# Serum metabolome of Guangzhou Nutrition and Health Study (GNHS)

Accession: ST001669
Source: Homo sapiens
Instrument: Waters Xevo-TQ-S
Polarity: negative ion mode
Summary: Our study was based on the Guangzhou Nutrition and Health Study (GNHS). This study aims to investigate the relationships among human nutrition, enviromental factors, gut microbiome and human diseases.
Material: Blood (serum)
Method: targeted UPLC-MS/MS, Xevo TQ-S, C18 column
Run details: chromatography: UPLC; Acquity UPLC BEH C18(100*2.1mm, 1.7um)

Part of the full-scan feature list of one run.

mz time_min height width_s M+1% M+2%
421.300 12.74 5.2e2 1 - -
466.300 12.75 7.7e2 2 - -
472.300 12.82 1.1e5 4 - -
428.300 12.83 9.9e3 2 - -
466.300 12.87 2.5e4 2 - -
421.300 12.90 2.1e5 2 - -
466.300 12.91 1.7e5 2 - -
390.300 12.97 3.7e6 3 - -
416.100 13.03 3.7e6 4 - -
472.300 13.16 4.3e4 2 - -
